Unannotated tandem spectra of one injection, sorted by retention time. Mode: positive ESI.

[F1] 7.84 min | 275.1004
vs [above 70% of base peak]: 184.074
s [30-70%]: 156.079, 202.086
m [10-30%]: 129.067, 167.071, 185.079, 240.064, 262.071
w [below 10%]: 130.067, 155.068, 159.074, 159.093, 168.081, 203.094

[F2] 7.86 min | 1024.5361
vs [above 70% of base peak]: 539.285
s [30-70%]: 245.113, 295.164, 392.217, 583.324, 652.369
m [10-30%]: 355.159, 356.148, 373.169, 455.264, 511.292, 540.287, 584.324, 653.374

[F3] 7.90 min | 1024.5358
vs [above 70% of base peak]: 295.163, 392.217, 539.285, 652.368
s [30-70%]: 245.112, 511.291, 540.289, 583.324, 653.370
m [10-30%]: 314.186, 355.161, 373.169, 584.327, 780.427

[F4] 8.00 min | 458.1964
vs [above 70% of base peak]: 229.154
m [10-30%]: 202.057, 213.063, 230.153
w [below 10%]: 140.066, 143.128, 154.044, 173.094, 183.062, 185.069, 189.088, 196.121, 266.123, 327.153

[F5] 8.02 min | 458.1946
vs [above 70% of base peak]: 229.154
m [10-30%]: 140.066, 142.122, 202.053, 282.091
w [below 10%]: 114.085, 120.082, 170.058, 184.066, 185.074, 197.145, 213.065, 230.158, 354.226

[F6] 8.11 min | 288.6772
vs [above 70% of base peak]: 249.184
s [30-70%]: 223.155
m [10-30%]: 110.070, 116.069, 178.085, 178.133, 233.151, 234.148, 251.150
w [below 10%]: 111.070, 120.083, 223.131, 257.111, 287.062

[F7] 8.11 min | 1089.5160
vs [above 70% of base peak]: 376.184, 601.265
s [30-70%]: 261.123, 377.184, 454.196
m [10-30%]: 229.155, 233.124, 244.127, 245.114, 326.209, 455.194, 602.253, 714.353, 715.349

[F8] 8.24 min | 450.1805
vs [above 70% of base peak]: 130.064, 321.121
s [30-70%]: 245.105, 257.106
m [10-30%]: 131.068, 232.099, 246.110, 275.117, 285.098, 322.126
w [below 10%]: 158.057, 247.119, 276.126, 303.112

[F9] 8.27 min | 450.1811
vs [above 70% of base peak]: 321.123
s [30-70%]: 130.062, 245.108
m [10-30%]: 246.112, 257.105, 275.115, 322.131
w [below 10%]: 120.080, 158.062, 232.102, 249.146, 259.120, 285.097, 303.111

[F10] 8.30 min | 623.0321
vs [above 70% of base peak]: 540.004, 623.033
s [30-70%]: 477.990
m [10-30%]: 331.959, 393.966, 413.974, 415.969, 455.986, 475.992, 541.011, 558.015
w [below 10%]: 289.938, 353.955, 395.966

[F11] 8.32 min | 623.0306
vs [above 70% of base peak]: 540.005, 623.031
s [30-70%]: 477.987, 558.018
m [10-30%]: 289.942, 331.954, 393.973, 413.973, 415.973, 455.988, 475.992, 541.006
w [below 10%]: 351.960, 395.965

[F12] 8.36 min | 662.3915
vs [above 70% of base peak]: 360.190
s [30-70%]: 263.139
m [10-30%]: 176.143, 183.147, 203.103, 227.101, 264.147, 361.199
w [below 10%]: 169.130, 170.062, 212.103, 229.156, 245.133, 247.125

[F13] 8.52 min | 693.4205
vs [above 70% of base peak]: 437.280
s [30-70%]: 229.153, 465.277
m [10-30%]: 421.229, 438.281
w [below 10%]: 171.074, 230.156, 232.164, 256.075, 257.128, 321.142, 338.204, 422.230, 466.278

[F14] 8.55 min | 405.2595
vs [above 70% of base peak]: 405.260
m [10-30%]: 245.090
w [below 10%]: 121.103, 167.054, 171.010, 182.054, 199.088, 225.040, 249.123, 263.022, 347.251, 403.189, 403.262, 403.290

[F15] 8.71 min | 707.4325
vs [above 70% of base peak]: 451.295
s [30-70%]: 229.155, 244.128
m [10-30%]: 245.132, 452.297, 479.290
w [below 10%]: 147.076, 169.135, 230.153, 244.089, 338.212, 339.210, 366.200, 707.441

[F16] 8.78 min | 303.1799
vs [above 70% of base peak]: 171.013
m [10-30%]: 155.018, 172.016, 237.094
w [below 10%]: 137.007, 153.006, 156.993, 173.009, 192.023, 203.091, 221.100, 222.096, 238.088, 301.175

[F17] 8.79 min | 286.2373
vs [above 70% of base peak]: 171.013
m [10-30%]: 155.018, 172.015
w [below 10%]: 121.013, 132.102, 137.006, 153.002, 156.017, 156.997, 157.015, 173.006, 221.100, 223.152, 237.096

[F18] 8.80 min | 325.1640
vs [above 70% of base peak]: 171.013
m [10-30%]: 153.002, 155.018, 172.015, 237.096
w [below 10%]: 121.014, 137.007, 156.021, 185.071, 203.090, 221.100, 238.099, 280.141, 303.184

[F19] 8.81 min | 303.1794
vs [above 70% of base peak]: 171.013
m [10-30%]: 155.018, 221.100, 237.096
w [below 10%]: 121.012, 133.029, 137.008, 138.008, 139.028, 153.003, 172.013, 230.083, 256.186, 301.146

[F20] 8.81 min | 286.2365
vs [above 70% of base peak]: 171.013
m [10-30%]: 155.017, 172.009, 173.012
w [below 10%]: 110.068, 137.007, 153.007, 156.019, 156.995, 157.010, 173.128, 178.131, 223.155, 237.097

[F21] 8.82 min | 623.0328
vs [above 70% of base peak]: 540.007, 623.032
s [30-70%]: 477.989
m [10-30%]: 331.955, 351.958, 393.968, 415.969, 455.991, 475.994, 558.022
w [below 10%]: 269.935, 289.939, 413.982, 457.985

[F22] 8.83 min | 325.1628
vs [above 70% of base peak]: 185.070
s [30-70%]: 171.013, 213.065, 280.145
m [10-30%]: 167.058, 214.069, 221.096, 237.096, 281.146
w [below 10%]: 153.003, 155.018, 172.014, 186.071, 195.052

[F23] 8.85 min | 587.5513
vs [above 70% of base peak]: 587.549
w [below 10%]: 181.132, 183.153, 184.072, 229.144, 244.131, 255.206, 264.137, 281.136, 294.100, 319.229, 329.042, 427.170, 441.212

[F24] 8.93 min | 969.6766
vs [above 70% of base peak]: 969.668
w [below 10%]: 148.061, 211.136, 229.153, 239.090, 247.014, 308.180, 320.166, 410.200, 441.242, 555.268, 579.330, 583.328, 720.904

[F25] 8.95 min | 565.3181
vs [above 70% of base peak]: 245.114, 282.277, 310.310
s [30-70%]: 176.143, 299.305, 342.182, 455.260
m [10-30%]: 227.102, 281.295, 283.283, 309.325, 311.307, 327.335, 456.268

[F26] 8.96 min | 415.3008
vs [above 70% of base peak]: 415.302
m [10-30%]: 112.076
w [below 10%]: 119.084, 125.071, 137.012, 157.049, 183.071, 184.077, 193.060, 255.101, 259.114, 328.177, 381.287, 413.280

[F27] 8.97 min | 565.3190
vs [above 70% of base peak]: 245.111, 282.278, 310.310
s [30-70%]: 281.290, 299.303, 327.335
m [10-30%]: 120.080, 176.144, 177.146, 283.283, 309.328, 311.310, 342.177, 455.265

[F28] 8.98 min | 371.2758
vs [above 70% of base peak]: 371.275
s [30-70%]: 261.069, 369.125
m [10-30%]: 165.069, 166.076, 256.120, 279.081
w [below 10%]: 105.072, 130.065, 165.046, 189.029, 196.088, 214.107, 243.058

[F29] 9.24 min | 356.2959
vs [above 70% of base peak]: 133.065
s [30-70%]: 96.993, 97.030, 97.102, 99.022, 109.064, 109.098, 119.052, 137.059, 151.076, 168.991, 241.124, 255.222, 353.265

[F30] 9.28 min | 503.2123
vs [above 70% of base peak]: 229.096
s [30-70%]: 136.050, 184.075
m [10-30%]: 183.092, 230.098
w [below 10%]: 124.109, 130.064, 185.080, 188.073, 218.130, 237.103, 257.095, 328.155, 461.278

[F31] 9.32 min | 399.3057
vs [above 70% of base peak]: 399.307
w [below 10%]: 109.099, 112.075, 123.117, 147.114, 166.088, 198.091, 224.132, 291.175, 336.217, 341.032, 352.201, 370.222, 397.296

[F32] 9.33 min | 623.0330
vs [above 70% of base peak]: 540.005, 623.032
s [30-70%]: 477.989, 558.016
m [10-30%]: 331.953, 393.967, 415.968, 455.986, 475.991, 541.003
w [below 10%]: 351.962, 413.982, 457.981, 478.988

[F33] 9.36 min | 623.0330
vs [above 70% of base peak]: 540.005, 623.031
s [30-70%]: 477.990
m [10-30%]: 393.970, 413.975, 415.973, 455.989, 475.994, 541.009, 558.019, 619.437, 620.444
w [below 10%]: 331.955, 621.445

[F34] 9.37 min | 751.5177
vs [above 70% of base peak]: 751.519
w [below 10%]: 120.078, 170.058, 215.140, 229.155, 244.125, 245.114, 266.184, 342.202, 357.163, 364.181, 437.188, 547.174, 749.305

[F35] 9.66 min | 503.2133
vs [above 70% of base peak]: 229.096
s [30-70%]: 184.075
m [10-30%]: 183.089, 230.099, 501.377
w [below 10%]: 130.065, 146.063, 159.088, 185.075, 188.070, 199.110, 237.049, 257.095, 283.144

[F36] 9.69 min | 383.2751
vs [above 70% of base peak]: 383.275
s [30-70%]: 291.171, 336.234, 381.286
m [10-30%]: 180.100, 225.154, 234.112, 263.138, 292.174
w [below 10%]: 178.131, 206.120, 289.140, 322.216, 337.229

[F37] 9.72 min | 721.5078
vs [above 70% of base peak]: 721.508
w [below 10%]: 244.126, 245.121, 261.129, 271.149, 437.191, 458.134, 479.234, 495.265, 718.417, 719.222, 719.315, 719.411, 719.562

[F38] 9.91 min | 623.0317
vs [above 70% of base peak]: 540.006, 623.034
s [30-70%]: 477.987, 558.019
m [10-30%]: 289.945, 351.963, 393.967, 413.975, 415.979, 455.988, 475.992, 541.010
w [below 10%]: 287.950, 331.955

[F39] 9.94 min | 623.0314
vs [above 70% of base peak]: 540.006, 623.032
s [30-70%]: 477.988
m [10-30%]: 393.973, 413.972, 415.970, 455.987, 475.992, 558.017
w [below 10%]: 289.940, 331.958, 351.957, 457.977, 541.009

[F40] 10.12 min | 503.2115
vs [above 70% of base peak]: 229.096
s [30-70%]: 184.074, 501.374
m [10-30%]: 183.091, 230.100
w [below 10%]: 130.066, 156.080, 185.079, 188.064, 199.107, 231.103, 257.093, 311.141, 461.269

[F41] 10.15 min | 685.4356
vs [above 70% of base peak]: 685.436
w [below 10%]: 186.107, 201.136, 229.153, 289.148, 310.099, 341.139, 371.153, 440.209, 459.275, 481.285, 535.231, 552.317, 683.385

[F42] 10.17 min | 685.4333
vs [above 70% of base peak]: 685.437
w [below 10%]: 227.198, 229.148, 264.101, 278.135, 341.185, 356.216, 457.052, 496.273, 497.260, 498.241, 569.245, 609.395, 683.372

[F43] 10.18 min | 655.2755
vs [above 70% of base peak]: 655.280
w [below 10%]: 187.112, 237.119, 244.128, 245.116, 332.113, 334.135, 358.168, 511.215, 524.256, 597.274, 652.162, 653.258, 653.328

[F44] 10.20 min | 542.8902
vs [above 70% of base peak]: 157.120, 256.262, 371.237, 540.536
s [30-70%]: 283.263, 499.277, 541.315
m [10-30%]: 115.076, 284.293, 311.290, 312.285, 500.231, 501.277, 539.413

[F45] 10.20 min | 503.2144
vs [above 70% of base peak]: 229.096
s [30-70%]: 184.075
m [10-30%]: 183.090, 199.104, 230.099, 501.374
w [below 10%]: 159.088, 185.077, 188.071, 257.095, 283.141, 311.142, 328.172, 485.312

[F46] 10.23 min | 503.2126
vs [above 70% of base peak]: 184.075, 229.096
m [10-30%]: 183.093, 188.069, 230.099, 461.271, 501.370
w [below 10%]: 130.061, 156.079, 176.066, 185.083, 265.135, 277.123, 485.306

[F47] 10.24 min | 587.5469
vs [above 70% of base peak]: 587.549
w [below 10%]: 112.079, 120.081, 163.098, 171.153, 212.979, 236.165, 263.164, 311.118, 344.111, 425.104, 428.140, 488.413, 558.023

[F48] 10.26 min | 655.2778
vs [above 70% of base peak]: 655.274
w [below 10%]: 115.074, 150.091, 213.152, 244.131, 245.111, 282.279, 302.145, 310.209, 371.148, 506.181, 543.309, 592.167, 653.311

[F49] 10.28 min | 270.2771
vs [above 70% of base peak]: 270.278
s [30-70%]: 224.130, 225.157, 226.140
m [10-30%]: 102.092, 112.074, 140.105, 167.117, 196.090
w [below 10%]: 123.104, 126.093, 168.077, 169.086, 183.086

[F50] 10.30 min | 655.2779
vs [above 70% of base peak]: 655.276
m [10-30%]: 652.247
w [below 10%]: 154.029, 186.165, 244.092, 244.122, 308.095, 313.082, 317.140, 448.265, 479.176, 619.254, 653.271, 653.325

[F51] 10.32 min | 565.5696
vs [above 70% of base peak]: 282.278, 310.310
m [10-30%]: 281.293, 283.286, 299.305, 311.313, 327.334
w [below 10%]: 136.089, 181.122, 211.131, 265.114, 348.164, 409.113, 522.233

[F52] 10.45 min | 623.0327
vs [above 70% of base peak]: 540.008, 623.033
s [30-70%]: 477.988
m [10-30%]: 331.956, 393.969, 413.976, 415.968, 455.986, 475.995, 541.008, 558.016
w [below 10%]: 289.940, 351.960, 457.983

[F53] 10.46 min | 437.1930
vs [above 70% of base peak]: 437.193
m [10-30%]: 112.077, 303.120, 390.184
w [below 10%]: 193.084, 200.087, 223.113, 233.078, 237.105, 245.035, 277.148, 305.099, 321.125, 376.141

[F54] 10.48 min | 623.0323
vs [above 70% of base peak]: 540.005, 623.031
s [30-70%]: 477.987, 558.021
m [10-30%]: 331.953, 393.972, 413.976, 415.979, 455.985, 475.993, 541.010
w [below 10%]: 287.950, 289.945, 351.958

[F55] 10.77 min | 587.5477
vs [above 70% of base peak]: 587.549
w [below 10%]: 175.103, 223.112, 244.139, 301.011, 301.146, 309.087, 327.133, 425.137, 437.193, 584.232, 584.283, 585.220, 585.424

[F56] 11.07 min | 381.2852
vs [above 70% of base peak]: 381.284
s [30-70%]: 291.171, 336.228
m [10-30%]: 112.075, 180.100, 225.156, 234.112, 263.145, 279.169, 306.217
w [below 10%]: 178.088, 206.115, 292.169, 337.225

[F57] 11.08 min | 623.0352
vs [above 70% of base peak]: 540.010, 623.030
s [30-70%]: 477.987, 558.020
m [10-30%]: 333.947, 351.957, 353.964, 393.968, 413.987, 455.993, 475.998, 541.015, 559.046, 621.228

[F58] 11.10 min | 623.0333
vs [above 70% of base peak]: 540.007, 623.030
s [30-70%]: 477.997
m [10-30%]: 329.959, 393.966, 415.974, 455.985, 475.998, 541.012, 558.010, 559.013
w [below 10%]: 331.948, 339.156, 478.970

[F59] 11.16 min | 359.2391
vs [above 70% of base peak]: 359.239
w [below 10%]: 96.056, 204.075, 213.049, 312.186, 357.115, 357.235

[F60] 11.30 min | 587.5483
vs [above 70% of base peak]: 587.548
w [below 10%]: 175.032, 177.077, 209.027, 233.128, 265.090, 269.976, 302.069, 318.094, 423.125, 463.412, 519.256, 531.244, 555.161

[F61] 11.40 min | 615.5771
vs [above 70% of base peak]: 615.577
w [below 10%]: 159.011, 162.051, 179.095, 206.000, 247.019, 294.109, 299.060, 329.240, 334.095, 404.153, 408.118, 418.137, 442.136

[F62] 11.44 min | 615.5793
vs [above 70% of base peak]: 615.574
m [10-30%]: 559.514
w [below 10%]: 155.083, 180.957, 211.094, 299.132, 351.083, 385.158, 501.319, 545.364, 560.497, 612.209, 613.201, 613.520

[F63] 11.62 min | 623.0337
vs [above 70% of base peak]: 540.003, 623.031
s [30-70%]: 415.967, 477.990
m [10-30%]: 167.013, 234.077, 289.939, 363.084, 413.985, 455.990, 475.992, 541.031, 621.203, 621.420

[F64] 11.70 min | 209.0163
vs [above 70% of base peak]: 176.066
s [30-70%]: 132.984, 162.055, 170.043, 199.989, 206.056

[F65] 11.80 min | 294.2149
vs [above 70% of base peak]: 249.159
s [30-70%]: 221.161
m [10-30%]: 125.068, 191.117, 193.134, 222.165, 237.121, 247.145, 249.129, 250.162, 294.216
w [below 10%]: 126.075, 216.007, 250.136

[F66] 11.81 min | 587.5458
vs [above 70% of base peak]: 587.554
m [10-30%]: 437.189, 585.408
w [below 10%]: 135.074, 175.034, 188.025, 204.030, 211.041, 233.084, 251.030, 299.101, 313.073, 333.141, 585.217

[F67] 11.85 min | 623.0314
vs [above 70% of base peak]: 540.008, 623.027
m [10-30%]: 121.013, 175.041, 177.046, 333.948, 338.339, 393.962, 395.968, 455.983, 476.005, 477.984, 478.992, 558.014

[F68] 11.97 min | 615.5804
vs [above 70% of base peak]: 615.583
m [10-30%]: 175.030
w [below 10%]: 131.005, 216.063, 285.166, 325.034, 359.129, 407.059, 479.003, 559.519, 613.307

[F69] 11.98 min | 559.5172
vs [above 70% of base peak]: 559.516
m [10-30%]: 175.035
w [below 10%]: 108.039, 170.055, 227.011, 258.009, 263.136, 311.291, 328.034, 394.106

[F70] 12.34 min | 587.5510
vs [above 70% of base peak]: 587.549
m [10-30%]: 175.032
w [below 10%]: 131.006, 198.024, 205.135, 210.049, 213.119, 251.034, 256.061, 342.128, 347.117, 472.104

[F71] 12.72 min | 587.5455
vs [above 70% of base peak]: 587.551
m [10-30%]: 176.063
w [below 10%]: 172.013, 277.002, 281.065, 304.994, 319.097, 325.031, 357.111, 383.012, 472.159, 498.164

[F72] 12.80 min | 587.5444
vs [above 70% of base peak]: 587.545
w [below 10%]: 106.047, 175.040, 176.042, 176.065, 245.042, 254.984, 274.098, 330.135, 339.133, 375.244, 432.175, 437.177, 519.258

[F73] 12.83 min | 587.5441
vs [above 70% of base peak]: 587.544
w [below 10%]: 115.050, 135.005, 175.032, 187.013, 205.007, 229.157, 250.041, 437.188, 438.141, 444.190, 459.276, 503.088, 542.146

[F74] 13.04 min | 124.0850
vs [above 70% of base peak]: 124.084
m [10-30%]: 107.058
w [below 10%]: 110.083, 121.089, 122.078

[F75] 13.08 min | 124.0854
vs [above 70% of base peak]: 124.084
m [10-30%]: 107.069, 108.062, 121.087
w [below 10%]: 108.083

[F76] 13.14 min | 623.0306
vs [above 70% of base peak]: 540.006, 623.031
s [30-70%]: 477.988, 558.014
m [10-30%]: 331.951, 393.970, 413.978, 415.969, 455.983, 475.996, 541.008
w [below 10%]: 289.938, 329.961, 351.964

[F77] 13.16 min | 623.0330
vs [above 70% of base peak]: 540.005, 623.031
s [30-70%]: 477.989
m [10-30%]: 331.954, 393.970, 413.977, 415.971, 455.990, 475.995, 541.013, 558.014
w [below 10%]: 289.942, 351.960, 457.982

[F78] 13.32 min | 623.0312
vs [above 70% of base peak]: 540.005, 623.033
s [30-70%]: 477.988, 558.016
m [10-30%]: 331.953, 393.970, 413.974, 415.969, 455.989, 475.994, 541.010
w [below 10%]: 289.942, 351.959, 457.985

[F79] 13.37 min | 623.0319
vs [above 70% of base peak]: 540.006, 623.033
s [30-70%]: 477.990, 558.016
m [10-30%]: 331.953, 393.969, 413.976, 415.969, 455.985, 475.995, 541.006
w [below 10%]: 289.942, 290.929, 351.960

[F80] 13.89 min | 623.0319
vs [above 70% of base peak]: 540.006, 623.032
s [30-70%]: 477.990, 558.017
m [10-30%]: 331.954, 393.971, 413.976, 415.971, 455.988, 475.993, 541.008
w [below 10%]: 289.942, 351.960, 457.984

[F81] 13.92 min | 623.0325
vs [above 70% of base peak]: 540.005, 623.031
s [30-70%]: 477.989, 558.016
m [10-30%]: 331.953, 393.969, 413.974, 415.971, 455.986, 475.993, 541.008
w [below 10%]: 289.943, 351.960, 457.984

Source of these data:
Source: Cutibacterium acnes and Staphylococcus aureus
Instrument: maXis
Run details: medium: BHI liquid medium; setting: anaerobic culture; strain: KPA171202 and JE2; treatment: coculture; method: C18 reversed phase, ESI positive, maXis Q-TOF; material: culture supernatant XAD16 extract
Study: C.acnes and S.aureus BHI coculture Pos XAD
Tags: S. aureus, C. acnes, Coculture, skin microorganism
